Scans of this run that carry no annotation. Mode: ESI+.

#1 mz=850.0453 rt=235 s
Mz: [133.9968, 227.9151, 234.9643, 299.9190, 307.0056, 365.1371, 411.9282, 417.9432, 474.9723, 563.9644, 604.9252, 647.8600, 675.9724, 693.9837, 695.5910, 782.8087, 808.0024, 808.9117, 808.9591, 809.0104, 809.4998, 850.0532]
I: [66, 53, 53, 68, 120, 60, 66, 55, 49, 102, 60, 70, 71, 103, 73, 55, 999, 53, 71, 160, 56, 384]

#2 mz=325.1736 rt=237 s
Mz: [116.0704, 156.0075, 189.0021, 207.1002, 207.9758, 210.1103, 218.9743, 229.9961, 234.9376, 252.9962, 253.0574, 285.0309, 285.2744, 287.0022, 306.9628, 307.1485, 313.0009, 313.9993, 322.0173, 323.0135, 323.1511, 325.1718]
I: [320, 96, 137, 133, 100, 375, 92, 96, 142, 166, 96, 158, 171, 100, 96, 92, 216, 112, 216, 133, 146, 999]

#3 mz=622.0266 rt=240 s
Mz: [110.1007, 149.0596, 234.8894, 243.9350, 247.9281, 267.9405, 269.9364, 303.0315, 331.9611, 338.0605, 338.1086, 405.8021, 413.9849, 414.9619, 418.9970, 421.9636, 427.9879, 429.9888, 455.9954, 477.9854, 541.0365, 622.0314]
I: [207, 91, 81, 105, 119, 91, 77, 116, 77, 88, 81, 123, 77, 147, 91, 126, 98, 81, 81, 84, 77, 999]

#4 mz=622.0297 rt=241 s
Mz: [190.9611, 227.9224, 245.9371, 246.9193, 249.1458, 286.9500, 333.9557, 337.1078, 400.9317, 405.8883, 414.9377, 457.9608, 472.9408, 475.9983, 477.9670, 478.0010, 482.9133, 486.8814, 539.9863, 593.8329, 602.0316, 622.0240]
I: [97, 81, 65, 126, 94, 71, 75, 75, 117, 81, 84, 88, 78, 172, 75, 120, 117, 107, 75, 71, 68, 999]

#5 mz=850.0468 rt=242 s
Mz: [83.0181, 179.0510, 233.9042, 317.9375, 319.9257, 391.9370, 431.9441, 470.7995, 505.0601, 564.9858, 587.9627, 635.0150, 646.7979, 727.1240, 749.8653, 788.8895, 807.9393, 807.9993, 808.8878, 809.0005, 810.0026, 850.0497]
I: [48, 46, 59, 50, 118, 61, 57, 46, 59, 63, 59, 57, 99, 48, 59, 48, 94, 999, 57, 90, 69, 216]

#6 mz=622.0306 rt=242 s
Mz: [204.9924, 226.9024, 226.9237, 243.9392, 245.9388, 253.0926, 285.9528, 368.9082, 415.9640, 428.9294, 430.8559, 452.9418, 464.9814, 477.9888, 503.8008, 510.3714, 518.0352, 540.0045, 550.8790, 564.8974, 619.5697, 622.0298]
I: [77, 46, 46, 55, 88, 64, 53, 55, 51, 55, 75, 51, 60, 88, 44, 46, 44, 175, 53, 57, 75, 999]

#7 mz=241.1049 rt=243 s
Mz: [124.8938, 131.9303, 140.0667, 149.1369, 155.9064, 158.9526, 181.1212, 223.1707, 229.1039, 235.0069, 241.1055]
I: [42, 50, 32, 58, 80, 80, 80, 53, 42, 85, 999]

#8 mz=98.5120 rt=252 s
Mz: [85.9194, 87.0050, 88.0220, 96.0098]
I: [143, 656, 312, 999]

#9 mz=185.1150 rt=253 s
Mz: [75.0264, 77.0415, 124.0809, 125.9884, 144.9482, 160.9584, 161.9684, 162.9922, 163.1127, 167.0998, 178.9796, 179.0017, 181.0138, 181.1228, 182.1305, 185.1135]
I: [128, 123, 87, 128, 73, 105, 137, 55, 255, 146, 96, 119, 110, 91, 164, 999]

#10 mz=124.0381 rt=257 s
Mz: [84.9590, 99.9459, 109.0300, 113.9626, 124.0405]
I: [196, 128, 209, 229, 999]

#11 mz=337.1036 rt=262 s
Mz: [150.9836, 158.9642, 216.9204, 233.0751, 237.0279, 237.0867, 259.1311, 273.9416, 294.9558, 335.1502, 337.1038]
I: [100, 375, 90, 115, 60, 60, 170, 115, 100, 100, 999]

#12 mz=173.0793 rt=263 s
Mz: [84.9603, 131.9242, 132.0010, 132.0987, 133.0049, 149.0634, 149.9418, 150.0140, 162.9993]
I: [167, 83, 256, 141, 141, 141, 70, 999, 128]

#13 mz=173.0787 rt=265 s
Mz: [84.9595, 130.9656, 131.9278, 131.9519, 131.9896, 149.9407, 150.0146, 151.0201, 157.1221, 161.0623, 168.0233, 170.0572, 173.0806]
I: [203, 102, 69, 75, 43, 102, 999, 56, 75, 115, 141, 121, 707]

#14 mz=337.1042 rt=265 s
Mz: [84.9568, 90.9790, 135.0025, 151.0710, 157.0081, 189.0279, 205.9950, 219.9817, 220.9255, 238.0257, 253.9746, 254.9272, 255.8860, 274.9485, 275.1662, 297.0939, 314.9340, 319.9651, 333.1598, 335.1333, 335.2200, 337.1027]
I: [63, 58, 127, 52, 66, 69, 86, 72, 46, 72, 109, 69, 92, 55, 89, 83, 72, 118, 52, 98, 60, 999]

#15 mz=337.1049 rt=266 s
Mz: [140.1160, 222.9391, 278.9195, 294.9192, 294.9403, 296.8933, 298.9157, 299.1645, 306.9637, 307.1016, 310.8407, 314.9292, 315.0320, 335.0903, 335.1402, 337.1036]
I: [57, 65, 51, 51, 81, 65, 38, 46, 59, 59, 46, 57, 43, 121, 48, 999]

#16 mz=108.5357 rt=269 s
Mz: [86.0045, 87.0032, 95.0127, 96.0086, 98.0127, 105.0058]
I: [477, 388, 313, 999, 268, 418]

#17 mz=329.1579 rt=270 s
Mz: [81.8779, 82.9431, 101.0336, 116.0719, 119.0841, 135.0822, 203.9827, 227.0823, 231.9501, 233.9353, 250.9334, 306.9374, 307.9283, 324.8543, 326.9854, 327.1810, 327.2499, 329.1575]
I: [93, 82, 101, 66, 82, 97, 117, 101, 117, 47, 97, 74, 105, 47, 113, 58, 93, 999]

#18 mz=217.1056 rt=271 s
Mz: [105.0300, 138.0517, 158.1585, 160.9891, 174.0426, 217.1049]
I: [102, 45, 72, 64, 76, 999]

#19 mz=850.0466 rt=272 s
Mz: [175.9812, 212.0978, 236.9558, 245.9353, 246.9201, 267.0091, 267.9969, 288.8446, 359.9339, 408.8170, 484.7855, 543.9646, 563.9567, 574.8676, 596.8055, 655.9951, 656.7588, 675.9891, 696.0035, 807.9991, 809.0186, 850.0446]
I: [55, 55, 45, 70, 45, 47, 66, 68, 49, 47, 45, 72, 64, 51, 57, 119, 94, 68, 47, 999, 160, 195]

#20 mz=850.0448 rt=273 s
Mz: [211.9872, 246.9176, 249.8926, 289.1609, 312.9890, 398.7054, 467.7916, 543.9648, 620.8006, 655.9655, 676.0273, 676.9792, 687.7014, 693.9861, 695.9953, 697.0014, 744.9379, 750.7805, 807.9990, 809.0117, 845.8279, 850.0532]
I: [30, 32, 35, 30, 32, 30, 34, 35, 32, 45, 36, 52, 34, 36, 46, 31, 31, 31, 999, 161, 41, 203]

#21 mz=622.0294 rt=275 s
Mz: [143.0117, 154.8884, 167.1980, 210.9177, 228.9301, 229.9217, 247.9297, 268.9309, 289.9388, 332.8926, 380.9717, 413.9687, 424.9725, 442.9790, 459.9926, 463.8119, 475.9760, 476.0032, 489.4956, 491.7764, 534.8952, 622.0283]
I: [69, 72, 57, 57, 89, 54, 57, 69, 119, 64, 59, 89, 64, 57, 59, 72, 57, 57, 64, 67, 89, 999]

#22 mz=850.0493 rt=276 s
Mz: [155.9820, 175.9815, 221.9260, 245.0126, 276.8938, 279.9587, 348.9482, 440.9627, 484.8085, 526.9081, 537.6504, 655.9569, 672.6631, 675.9863, 692.1694, 693.9926, 728.7562, 788.3077, 808.0059, 808.9916, 810.0021, 850.0557]
I: [59, 59, 56, 56, 61, 61, 56, 68, 66, 93, 110, 61, 64, 205, 71, 95, 68, 66, 999, 190, 120, 738]

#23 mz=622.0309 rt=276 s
Mz: [254.9247, 280.9452, 306.2485, 311.9368, 312.9408, 338.9528, 383.9427, 393.9733, 394.8782, 439.0185, 442.9949, 465.3702, 468.8113, 476.7413, 489.8136, 501.5420, 537.5378, 539.9703, 540.0117, 603.5734, 604.8539, 622.0306]
I: [52, 45, 45, 101, 60, 47, 54, 125, 60, 62, 52, 56, 54, 58, 60, 71, 54, 54, 101, 47, 56, 999]

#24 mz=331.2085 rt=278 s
Mz: [113.0634, 123.0829, 149.0582, 206.0098, 216.9649, 248.9884, 251.0822, 251.2329, 257.1348, 264.9106, 270.9295, 272.9810, 284.9319, 286.0603, 288.9478, 291.0193, 292.9842, 301.1699, 329.1903, 331.2130]
I: [98, 84, 123, 52, 48, 73, 50, 36, 48, 57, 39, 59, 39, 32, 55, 84, 43, 41, 89, 999]

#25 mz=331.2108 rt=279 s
Mz: [105.0325, 135.0049, 135.0696, 137.0082, 149.0591, 172.9527, 175.9933, 230.9912, 256.9228, 257.9908, 270.9095, 273.0125, 285.8629, 288.9278, 292.0648, 328.0076, 329.1127, 329.1632, 329.1924, 329.2191, 331.2088]
I: [55, 43, 43, 62, 250, 50, 50, 38, 45, 55, 50, 64, 38, 69, 38, 48, 93, 81, 43, 79, 999]

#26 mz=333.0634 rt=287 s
Mz: [83.0219, 107.0733, 118.9913, 149.0579, 179.0220, 197.0324, 199.0100, 210.9800, 214.9241, 215.0993, 230.9505, 230.9945, 247.0979, 271.0293, 273.0187, 281.9955, 308.9495, 317.1585, 329.7315, 331.2212, 333.0627]
I: [48, 43, 56, 59, 33, 46, 33, 36, 54, 23, 46, 62, 18, 46, 33, 43, 46, 28, 25, 108, 999]

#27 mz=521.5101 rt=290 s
Mz: [135.0100, 155.9874, 173.0042, 196.9168, 214.9152, 247.9216, 359.0475, 376.9238, 395.4877, 395.9890, 413.9097, 419.9633, 430.9765, 451.5009, 460.9203, 477.1702, 482.7995, 498.4867, 498.9739, 500.9443, 507.4998, 519.2699]
I: [100, 128, 119, 100, 138, 109, 147, 138, 133, 219, 171, 138, 109, 133, 128, 157, 109, 619, 176, 105, 999, 138]

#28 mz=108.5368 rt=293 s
Mz: [87.0074, 88.5096, 96.0085, 98.0117, 98.5110]
I: [101, 90, 170, 77, 999]

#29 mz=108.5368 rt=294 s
Mz: [87.0841, 95.0106, 96.0101, 98.3739, 98.5122, 98.7062]
I: [101, 128, 89, 74, 999, 51]

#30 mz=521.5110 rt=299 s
Mz: [177.0037, 246.9248, 278.1456, 336.9810, 351.0703, 386.9661, 392.7664, 408.9018, 419.0727, 421.4068, 421.9740, 445.3052, 453.5110, 460.8702, 498.4953, 498.7054, 498.9998, 500.4648, 507.4476, 507.5063, 507.9959, 510.0132]
I: [127, 141, 155, 122, 174, 122, 118, 141, 122, 118, 127, 137, 137, 179, 570, 141, 122, 155, 137, 999, 217, 141]

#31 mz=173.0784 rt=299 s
Mz: [121.0086, 127.9708, 130.0276, 131.8958, 132.0055, 143.9942, 150.0140, 161.0668, 173.0799]
I: [97, 82, 157, 48, 112, 145, 999, 149, 742]

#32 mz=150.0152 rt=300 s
Mz: [80.9467, 89.0570, 99.0049, 128.0504, 131.9871, 132.0043, 137.0566, 150.0135]
I: [130, 148, 148, 143, 152, 264, 152, 999]

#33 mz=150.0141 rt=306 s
Mz: [93.9545, 110.0072, 110.9646, 128.0188, 130.0044, 132.0074, 146.0264, 150.0127]
I: [50, 71, 46, 100, 50, 136, 100, 999]

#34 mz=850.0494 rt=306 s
Mz: [218.0566, 224.9825, 290.9555, 299.9266, 360.8524, 370.9211, 391.9662, 460.9769, 540.7211, 544.7812, 563.9747, 583.9637, 592.9731, 624.4966, 675.9707, 696.0156, 807.1610, 807.7982, 807.9941, 809.0107, 842.6340, 850.0483]
I: [80, 60, 56, 89, 69, 56, 56, 80, 67, 71, 71, 82, 76, 82, 80, 107, 89, 62, 999, 140, 85, 423]

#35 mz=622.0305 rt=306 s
Mz: [179.1037, 242.9345, 244.9574, 245.9375, 264.7271, 287.9393, 329.9597, 349.9679, 372.8993, 373.9688, 393.9765, 413.9802, 429.9059, 462.8620, 475.9903, 506.7403, 534.8192, 538.9208, 540.0012, 558.0179, 583.9186, 622.0245]
I: [46, 52, 55, 87, 52, 46, 74, 50, 50, 48, 79, 48, 70, 48, 50, 48, 48, 52, 138, 140, 90, 999]

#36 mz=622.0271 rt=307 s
Mz: [175.0319, 183.1203, 184.9675, 223.1250, 237.9700, 245.9378, 250.8860, 288.9148, 309.9591, 328.9192, 349.9757, 370.8732, 371.9727, 393.9566, 402.8968, 413.9675, 500.9384, 502.8976, 540.0028, 578.9099, 593.0740, 622.0261]
I: [64, 66, 84, 66, 69, 78, 92, 72, 121, 66, 110, 92, 90, 78, 72, 127, 113, 64, 92, 87, 66, 999]

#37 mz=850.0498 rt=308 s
Mz: [145.0401, 158.9675, 228.9097, 232.9250, 317.9448, 359.9269, 481.9988, 545.8799, 563.9572, 565.9723, 583.7824, 617.8267, 655.9785, 675.9744, 703.8636, 760.6590, 798.7216, 807.8159, 807.9978, 809.0060, 809.9529, 850.0460]
I: [63, 51, 47, 59, 68, 61, 57, 49, 45, 43, 74, 68, 61, 125, 43, 45, 53, 125, 999, 94, 49, 407]

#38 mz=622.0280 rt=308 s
Mz: [176.0387, 196.9647, 226.9747, 265.9455, 269.9391, 287.9465, 329.9585, 331.9525, 333.9535, 336.8582, 393.9638, 394.8970, 432.9695, 443.0296, 457.2111, 475.9924, 498.8174, 523.4857, 557.9848, 558.0219, 595.8549, 622.0316]
I: [65, 80, 70, 83, 133, 138, 191, 148, 118, 65, 88, 73, 68, 63, 70, 83, 65, 70, 98, 83, 65, 999]

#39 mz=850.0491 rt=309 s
Mz: [247.9303, 362.9735, 365.2042, 431.9609, 455.9165, 543.9474, 563.9712, 574.2819, 621.4391, 656.9416, 675.9837, 693.9849, 694.8940, 695.8182, 695.9870, 709.7776, 716.0432, 807.9169, 807.9969, 809.0021, 810.0208, 850.0557]
I: [55, 74, 53, 72, 66, 84, 58, 68, 68, 64, 150, 72, 51, 58, 74, 70, 53, 88, 999, 310, 68, 493]

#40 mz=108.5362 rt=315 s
Mz: [86.1191, 87.0029, 95.0782, 96.0084, 105.0155]
I: [146, 999, 414, 280, 305]

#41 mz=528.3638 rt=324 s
Mz: [125.0968, 126.1190, 154.1215, 155.1251, 171.1486, 172.1526, 250.9059, 263.3108, 271.0656, 314.9759, 337.9522, 341.1621, 341.2482, 342.2314, 345.9634, 374.8718, 391.0193, 404.4892, 418.9081, 422.9165, 424.8352, 519.5027]
I: [85, 69, 354, 59, 464, 72, 59, 69, 125, 72, 75, 59, 999, 61, 64, 59, 59, 109, 64, 93, 61, 61]

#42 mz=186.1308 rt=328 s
Mz: [75.0247, 89.0429, 102.9695, 123.1215, 126.0703, 127.0906, 144.9923, 145.1039, 147.0806, 161.9841, 162.9955, 163.1150, 163.8032, 164.1103, 181.0122, 181.0641, 181.1281, 181.9556, 186.1297]
I: [78, 90, 53, 72, 65, 196, 65, 174, 72, 90, 53, 999, 34, 84, 149, 90, 725, 84, 286]

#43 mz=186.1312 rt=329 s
Mz: [84.9589, 117.9145, 117.9777, 127.0735, 127.0939, 135.0078, 145.1059, 147.0857, 161.9713, 162.9992, 163.1142, 164.1199, 181.1242, 181.9458, 186.1287]
I: [57, 92, 63, 69, 57, 72, 63, 83, 60, 86, 999, 57, 170, 69, 239]

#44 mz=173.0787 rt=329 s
Mz: [120.9907, 122.0183, 132.0058, 144.0897, 150.0146, 173.0783]
I: [85, 61, 81, 127, 577, 999]

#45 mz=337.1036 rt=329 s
Mz: [79.0218, 123.0813, 132.9712, 164.9966, 221.1188, 225.9538, 238.1712, 255.0142, 256.9360, 276.9727, 305.1052, 305.9948, 309.9142, 312.1909, 316.9137, 335.2137, 337.1031]
I: [79, 102, 76, 72, 64, 68, 140, 61, 87, 45, 49, 98, 178, 53, 68, 163, 999]

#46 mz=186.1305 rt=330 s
Mz: [75.0255, 83.0885, 93.0372, 96.0207, 118.9701, 121.0693, 125.9841, 127.0965, 128.0905, 144.9905, 145.1052, 159.9660, 163.0060, 163.0404, 163.0661, 163.1143, 181.0098, 181.1242, 182.1266, 183.1277, 186.1308]
I: [132, 145, 95, 91, 107, 99, 78, 268, 107, 99, 190, 91, 178, 70, 107, 999, 153, 297, 54, 91, 363]

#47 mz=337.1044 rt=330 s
Mz: [80.9533, 82.9442, 132.9857, 134.0688, 148.8988, 150.9958, 164.9313, 198.9636, 213.1846, 262.1958, 280.9513, 287.9872, 289.0250, 292.0693, 293.0117, 295.0332, 296.9156, 310.9420, 313.2056, 335.1764, 335.2165, 337.1003]
I: [131, 66, 146, 62, 77, 66, 66, 91, 131, 77, 73, 98, 73, 77, 69, 117, 69, 73, 95, 77, 80, 999]

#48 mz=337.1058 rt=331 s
Mz: [155.0104, 158.9603, 177.0560, 183.0929, 214.9230, 230.9924, 232.9298, 235.0446, 248.9978, 262.1996, 266.0876, 287.0122, 289.1015, 294.9858, 306.2231, 310.8577, 315.0878, 316.0883, 319.2861, 335.1939, 335.2217, 337.1039]
I: [51, 78, 73, 73, 46, 48, 38, 43, 54, 54, 59, 108, 51, 48, 57, 57, 59, 59, 54, 73, 70, 999]

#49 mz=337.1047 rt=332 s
Mz: [140.9066, 141.9978, 220.9935, 228.0773, 242.9883, 248.9547, 251.0681, 258.8678, 265.0822, 272.9637, 293.0730, 296.9118, 303.9882, 328.9000, 335.2209, 337.1044]
I: [63, 70, 151, 91, 67, 63, 84, 81, 127, 91, 123, 84, 70, 84, 211, 999]

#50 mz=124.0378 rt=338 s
Mz: [99.9432, 99.9589, 124.0390]
I: [114, 198, 999]

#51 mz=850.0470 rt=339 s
Mz: [86.0998, 143.0518, 172.0686, 183.9593, 236.9802, 245.9404, 256.9771, 299.9257, 313.1073, 338.9685, 398.2032, 563.9755, 583.9741, 675.9797, 807.8424, 807.9162, 807.9969, 808.0864, 808.9915, 809.9971, 846.5732, 850.0428]
I: [85, 49, 51, 70, 49, 51, 62, 65, 51, 52, 52, 97, 59, 117, 82, 86, 999, 60, 86, 60, 63, 344]

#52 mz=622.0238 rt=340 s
Mz: [149.0415, 204.9732, 230.9495, 243.9059, 245.9422, 248.9150, 261.1018, 275.9473, 283.0327, 311.9531, 316.9250, 339.0011, 351.9611, 392.8007, 393.9744, 404.9290, 455.9828, 507.1551, 540.0140, 558.0239, 611.8489, 622.0278]
I: [58, 60, 58, 58, 70, 90, 93, 68, 60, 170, 63, 85, 115, 75, 115, 60, 58, 68, 75, 58, 70, 999]

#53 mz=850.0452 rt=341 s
Mz: [183.9557, 186.0782, 245.9361, 246.9154, 248.9210, 312.0769, 359.9405, 476.8817, 478.8018, 533.2725, 561.9651, 563.9659, 636.9457, 655.9686, 675.9693, 694.0010, 695.9716, 807.9183, 807.9970, 808.1037, 809.0150, 850.0494]
I: [41, 37, 56, 43, 37, 43, 60, 56, 40, 45, 38, 80, 38, 62, 95, 52, 40, 122, 999, 46, 210, 487]

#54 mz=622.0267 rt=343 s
Mz: [175.0337, 186.9570, 228.9210, 232.9233, 245.9986, 262.0448, 290.9176, 310.0189, 333.9510, 340.8234, 350.8039, 362.8074, 408.8846, 414.9635, 416.9010, 426.3004, 453.0439, 462.8701, 477.9877, 483.1310, 546.7184, 622.0311]
I: [133, 61, 59, 82, 71, 66, 69, 105, 76, 84, 82, 66, 61, 59, 56, 66, 84, 71, 87, 74, 61, 999]

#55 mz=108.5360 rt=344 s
Mz: [87.0037, 95.0091, 96.0087, 99.0133]
I: [999, 543, 825, 543]

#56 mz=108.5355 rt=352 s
Mz: [87.0038, 95.0112, 98.9506, 100.0460]
I: [999, 353, 268, 244]

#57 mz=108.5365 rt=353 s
Mz: [87.0050, 87.0537, 87.0668, 95.0802, 96.0069, 98.0246]
I: [999, 480, 430, 519, 303, 519]

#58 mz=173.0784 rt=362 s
Mz: [115.0434, 122.0186, 131.9262, 132.0025, 132.0777, 149.9652, 150.0156, 151.0323, 155.9733, 160.9841, 163.0258, 173.0779]
I: [162, 83, 91, 120, 145, 66, 912, 87, 83, 141, 87, 999]

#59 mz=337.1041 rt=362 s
Mz: [139.9707, 158.9651, 204.9347, 211.0091, 222.9395, 234.9353, 240.9082, 240.9539, 240.9795, 279.1997, 296.9245, 316.9551, 323.7938, 330.9149, 333.9944, 335.1853, 337.1045]
I: [122, 66, 116, 38, 66, 53, 50, 57, 60, 69, 50, 75, 50, 69, 82, 101, 999]

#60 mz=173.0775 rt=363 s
Mz: [84.9559, 95.0790, 100.9816, 122.0172, 131.9311, 132.0038, 148.9912, 149.9440, 149.9783, 150.0124, 150.9715, 173.0774]
I: [105, 92, 105, 56, 72, 125, 49, 39, 131, 651, 46, 999]

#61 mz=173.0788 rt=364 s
Mz: [76.0395, 92.9458, 122.0166, 131.9988, 133.0103, 137.0302, 149.9400, 150.0126, 155.1143, 157.9806, 162.0082, 165.0055, 169.0033, 173.0778]
I: [85, 73, 73, 81, 66, 89, 158, 718, 85, 93, 77, 100, 108, 999]

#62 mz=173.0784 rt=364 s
Mz: [90.9021, 104.0103, 122.0260, 131.9939, 138.9892, 150.0146, 151.9387, 151.9872, 173.0782]
I: [83, 62, 66, 100, 83, 705, 114, 86, 999]

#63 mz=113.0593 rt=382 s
Mz: [90.9483, 98.0140, 100.9443, 113.0597]
I: [133, 82, 105, 999]

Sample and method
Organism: Mus musculus
MS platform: Bruker impact HD (Q-TOF)
Preparation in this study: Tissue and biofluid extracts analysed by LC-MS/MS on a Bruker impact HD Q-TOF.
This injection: material: urine; treatment: poly(I:C) (maternal immune stimulation); time: embryonic day 17.5
Title: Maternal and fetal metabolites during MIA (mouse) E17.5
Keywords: Microbiome, pregnancy, fetomaternal
